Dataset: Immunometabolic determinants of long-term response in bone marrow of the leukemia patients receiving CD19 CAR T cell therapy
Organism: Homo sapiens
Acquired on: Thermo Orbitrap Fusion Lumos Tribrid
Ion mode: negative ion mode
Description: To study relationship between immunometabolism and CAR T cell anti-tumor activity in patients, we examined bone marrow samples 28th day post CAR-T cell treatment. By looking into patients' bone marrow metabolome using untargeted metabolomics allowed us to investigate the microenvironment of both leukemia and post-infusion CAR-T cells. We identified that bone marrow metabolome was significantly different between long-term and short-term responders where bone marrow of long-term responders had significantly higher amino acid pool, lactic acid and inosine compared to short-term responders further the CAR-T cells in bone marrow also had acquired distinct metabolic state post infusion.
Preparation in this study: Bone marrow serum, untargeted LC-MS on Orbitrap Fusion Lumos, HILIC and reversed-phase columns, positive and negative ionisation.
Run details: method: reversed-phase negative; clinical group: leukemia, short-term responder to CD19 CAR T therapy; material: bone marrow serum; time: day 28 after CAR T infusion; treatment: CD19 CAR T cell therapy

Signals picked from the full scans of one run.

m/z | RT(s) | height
225.8974 | 103 | 5.0e5
207.9312 | 103 | 5.0e5
174.9562 | 103 | 4.9e5
145.9309 | 103 | 4.7e5
196.9411 | 103 | 4.2e5
197.9402 | 103 | 4.1e5
215.8685 | 103 | 3.5e5
125.8732 | 103 | 3.2e5
190.9047 | 103 | 3.1e5
277.8212 | 103 | 2.9e5
199.9362 | 103 | 2.9e5
180.9733 | 103 | 2.7e5
209.8338 | 103 | 2.3e5
217.8656 | 103 | 2.2e5
146.9387 | 103 | 2.1e5
248.9189 | 103 | 2.0e5
160.9128 | 103 | 2.0e5
127.8703 | 103 | 2.0e5
132.9178 | 103 | 1.9e5
213.8893 | 103 | 1.9e5
206.9727 | 103 | 1.9e5
315.8638 | 103 | 1.7e5
112.9894 | 104 | 1.1e6
112.9903 | 104 | 7.5e5
172.9372 | 104 | 6.9e5
219.8455 | 104 | 3.1e5
200.9332 | 104 | 3.1e5
259.8162 | 104 | 2.6e5
164.8362 | 104 | 2.5e5
142.9466 | 104 | 2.5e5
190.9286 | 104 | 2.2e5
239.9031 | 104 | 1.9e5
257.8192 | 105 | 8.6e5
162.8392 | 105 | 8.0e5
193.8157 | 105 | 2.2e5
221.8425 | 105 | 2.1e5
201.8021 | 105 | 5.0e5
189.0405 | 106 | 6.1e5
211.0139 | 106 | 4.6e5
296.9647 | 106 | 2.0e5
265.9668 | 106 | 1.3e6
218.9484 | 106 | 1.1e6
179.0031 | 106 | 7.7e5
189.0320 | 106 | 5.9e5
255.9382 | 106 | 5.1e5
117.9287 | 106 | 4.5e5
143.0264 | 106 | 2.5e5
285.0615 | 106 | 1.7e5
102.0276 | 107 | 6.8e5
339.0787 | 107 | 5.0e5
220.9454 | 107 | 4.4e5
117.0193 | 107 | 4.4e5
391.9903 | 107 | 2.8e5
335.0536 | 107 | 2.2e5
370.0081 | 107 | 2.1e5
278.9595 | 107 | 2.1e5
440.0417 | 108 | 9.4e5
471.0394 | 108 | 6.4e5
462.0238 | 108 | 5.9e5
303.0267 | 108 | 5.7e5
409.1122 | 108 | 5.3e5
304.0276 | 108 | 4.5e5
403.0952 | 108 | 4.4e5
260.9622 | 108 | 3.9e5
353.9665 | 108 | 3.4e5
361.0134 | 108 | 3.2e5
489.0028 | 108 | 3.0e5
294.0125 | 108 | 2.9e5
333.9816 | 108 | 2.2e5
431.0469 | 108 | 2.1e5
323.0370 | 108 | 1.9e5
624.0214 | 108 | 1.7e5
220.9696 | 108 | 1.1e6
202.9779 | 108 | 1.1e6
102.0276 | 108 | 9.5e5
297.0150 | 108 | 7.3e5
239.9437 | 108 | 6.7e5
331.9846 | 108 | 6.0e5
309.0422 | 108 | 5.6e5
267.0542 | 108 | 5.5e5
281.0431 | 108 | 5.0e5
479.9870 | 108 | 4.7e5
280.9390 | 108 | 4.7e5
264.0718 | 108 | 4.4e5
203.9669 | 108 | 4.4e5
200.9824 | 108 | 3.8e5
318.9976 | 108 | 3.7e5
279.8907 | 108 | 3.2e5
299.0161 | 108 | 2.9e5
249.9034 | 108 | 2.8e5
281.0521 | 108 | 2.7e5
241.9409 | 108 | 2.6e5
153.8686 | 108 | 2.6e5
510.9847 | 108 | 2.3e5
326.0096 | 108 | 2.2e5
243.9140 | 108 | 1.8e5
155.8657 | 108 | 1.8e5
493.0216 | 108 | 1.7e5
271.9233 | 109 | 4.7e5
119.0321 | 109 | 4.4e5
210.9404 | 109 | 4.1e5
227.9811 | 109 | 3.1e5
262.9757 | 109 | 2.9e5
226.9819 | 109 | 2.7e5
295.0016 | 109 | 2.3e5
325.0104 | 109 | 2.3e5
261.0530 | 109 | 3.9e5
302.9212 | 109 | 2.8e5
204.9968 | 110 | 2.6e5
365.1006 | 110 | 1.7e5
314.0665 | 110 | 7.2e5
135.0312 | 111 | 2.2e5
379.0510 | 112 | 1.7e5
289.9820 | 112 | 6.1e5
173.0092 | 112 | 3.0e5
273.9967 | 112 | 2.9e5
258.0263 | 112 | 2.5e5
238.0201 | 112 | 2.3e5
276.0175 | 112 | 2.2e5
256.0307 | 112 | 2.2e5
282.0301 | 112 | 1.8e5
352.0111 | 113 | 2.8e5
331.9525 | 113 | 3.0e5
115.9207 | 114 | 2.8e5
154.9188 | 114 | 2.3e5
160.8422 | 114 | 1.1e6
162.8392 | 114 | 1.0e6
100.9336 | 114 | 1.9e5
259.8162 | 115 | 4.4e5
190.9047 | 115 | 2.7e5
196.8853 | 115 | 2.6e5
216.9094 | 115 | 2.5e5
193.8157 | 115 | 1.8e5
213.8890 | 115 | 1.8e5
209.8338 | 115 | 4.4e5
201.8021 | 115 | 3.9e5
164.9476 | 115 | 2.7e5
162.8936 | 115 | 2.4e5
186.9295 | 115 | 1.8e5
204.8928 | 116 | 9.6e5
215.8685 | 116 | 7.4e5
188.9077 | 116 | 6.9e5
225.8974 | 116 | 5.8e5
125.8732 | 116 | 5.1e5
159.8602 | 116 | 2.7e5
265.8509 | 116 | 2.4e5
179.8412 | 116 | 2.1e5
160.9128 | 116 | 1.9e5
219.8455 | 117 | 6.1e5
217.8656 | 117 | 5.0e5
157.8631 | 117 | 4.5e5
221.8425 | 117 | 4.2e5
127.8703 | 117 | 3.3e5
135.9021 | 117 | 2.2e5
144.9235 | 117 | 1.8e5
132.9178 | 117 | 1.7e5
241.8826 | 118 | 4.8e5
272.8802 | 118 | 2.4e5
260.0234 | 120 | 9.5e5
130.0510 | 120 | 7.8e5
238.0582 | 120 | 4.5e5
227.9050 | 121 | 9.7e5
247.9625 | 121 | 5.7e5
292.0665 | 121 | 3.0e5
150.0422 | 121 | 1.8e5
210.9727 | 121 | 5.3e5
171.0276 | 121 | 3.9e5
237.9337 | 121 | 2.9e5
185.9626 | 121 | 2.7e5
289.9820 | 124 | 9.5e5
258.0263 | 124 | 4.3e5
276.0175 | 124 | 4.0e5
273.9968 | 124 | 3.9e5
256.0307 | 124 | 3.7e5
412.0613 | 124 | 3.5e5
282.0301 | 124 | 3.1e5
334.0082 | 124 | 2.8e5
283.0293 | 124 | 2.8e5
352.0131 | 124 | 2.8e5
369.1147 | 124 | 2.7e5
357.9695 | 124 | 2.7e5
130.0874 | 124 | 2.4e5
263.0440 | 124 | 2.4e5
275.0098 | 124 | 2.3e5
123.9465 | 124 | 1.8e5
238.0201 | 125 | 3.3e5
217.8656 | 128 | 4.7e5
257.8193 | 128 | 7.5e5
215.8685 | 128 | 7.4e5
221.8426 | 128 | 3.2e5
265.8510 | 128 | 2.2e5
227.8945 | 129 | 2.1e5
219.8455 | 130 | 5.1e5
207.8368 | 130 | 1.3e6
255.8223 | 130 | 8.0e5
209.8338 | 130 | 4.0e5
259.8162 | 130 | 2.7e5
201.8021 | 130 | 2.4e5
222.9918 | 133 | 1.9e5
267.0735 | 135 | 4.0e5
